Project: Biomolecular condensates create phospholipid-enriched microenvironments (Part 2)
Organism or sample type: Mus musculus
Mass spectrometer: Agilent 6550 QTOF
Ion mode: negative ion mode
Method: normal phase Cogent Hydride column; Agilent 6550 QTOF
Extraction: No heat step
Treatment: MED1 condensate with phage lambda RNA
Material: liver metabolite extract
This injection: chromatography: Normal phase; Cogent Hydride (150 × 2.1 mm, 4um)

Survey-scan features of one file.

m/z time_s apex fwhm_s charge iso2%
426.022 697 1.1e5 10 - -
232.925 697 6.3e4 30 - -
214.049 698 7.7e4 9 - -
234.921 699 9.1e4 26 - -
156.998 699 7.1e4 52 - -
96.976 700 9.1e4 58 - -
98.972 701 4.3e5 37 - -
605.156 701 2.0e5 15 1 -
100.968 701 1.8e5 24 - -
313.065 701 1.4e5 9 - -
238.893 701 7.4e4 7 - -
191.020 701 7.0e4 26 - -
61.988 701 5.9e4 17 - -
175.073 701 4.6e4 5 - -
180.941 702 6.0e5 29 - -
178.946 702 2.2e5 30 - -
176.950 702 1.8e5 27 - -
236.917 702 6.5e4 17 - -
181.941 702 6.1e4 28 - -
182.938 702 5.7e4 27 - -
174.953 703 1.4e5 29 - -
188.973 703 5.7e4 28 - -
190.966 704 5.7e4 24 - -
264.906 706 9.6e4 11 - -
324.873 706 5.4e4 16 - -
262.910 707 1.3e5 18 - -
382.843 708 7.5e4 13 1 62
318.860 708 5.4e4 5 - -
242.904 709 9.4e4 24 - -
322.877 710 1.0e5 19 - -
318.885 710 9.0e4 21 1 -
124.967 710 7.8e4 43 - -
564.795 710 4.8e4 18 1 57
122.970 711 2.3e6 41 - -
320.881 711 1.9e5 20 - -
123.969 712 1.2e5 41 - -
300.875 712 4.8e4 20 - -
240.908 714 1.7e5 30 - -
238.912 717 9.2e4 41 - -
286.911 719 5.4e4 31 - -
482.826 720 4.7e4 26 1 54
284.915 722 1.1e5 32 - -
204.943 747 7.9e4 66 - -
175.073 753 2.0e5 8 - -
157.062 753 7.1e4 8 - -
289.283 757 5.1e4 6 - -
201.950 763 7.1e4 99 - -
203.946 764 5.4e4 87 - -
202.946 765 3.7e5 94 - -
391.009 771 1.4e5 131 - -
200.951 771 4.9e4 103 - -
216.962 775 9.6e4 96 - -
289.280 783 5.5e4 21 - -
333.040 792 6.5e4 257 - -
369.061 796 1.8e5 254 - -
289.281 798 5.9e4 11 - -
351.051 808 2.2e5 256 - -
289.281 830 6.0e4 9 - -
289.276 850 6.2e4 8 - -
473.035 851 8.8e4 290 - -
262.069 856 8.0e4 537 - -
289.280 887 6.4e4 9 - -
289.280 913 6.6e4 17 - -
294.092 917 7.2e4 608 - -
316.117 918 5.3e4 10 - -
289.286 923 6.5e4 8 - -
289.287 932 6.4e4 7 - -
293.089 963 7.5e5 607 - -
247.094 967 1.4e5 607 - -
289.280 967 6.5e4 6 - -
491.045 973 5.2e4 337 - -
289.285 978 6.5e4 7 - -
292.088 988 4.3e6 607 - -
289.282 1019 6.4e4 8 - -
291.153 1024 1.6e6 580 - -
273.073 1024 1.1e5 624 - -
315.042 1026 4.3e5 701 - -
289.279 1032 6.4e4 22 - -
316.045 1038 4.9e4 702 - -
342.000 1063 5.3e5 47 - -
343.003 1066 6.5e4 46 - -
343.996 1067 9.6e6 45 1 2
636.086 1067 1.5e5 46 - -
289.279 1110 5.8e4 7 - -
335.048 1121 8.5e4 160 - -
313.066 1136 1.5e5 119 - -
94.981 1142 1.5e5 591 - -
141.017 1143 4.6e5 73 - -
145.039 1143 2.3e5 553 - -
123.044 1156 4.9e4 268 - -
108.997 1165 1.2e5 558 - -
289.290 1188 5.6e4 8 - -
289.284 1211 5.5e4 9 - -
289.280 1226 5.5e4 25 - -
289.280 1267 4.9e4 15 - -
155.002 1358 3.2e5 651 - -
337.899 1372 1.3e5 174 - -
257.925 1372 9.2e4 182 - -
544.848 1372 8.4e4 131 - -
362.896 1372 6.5e4 155 - -
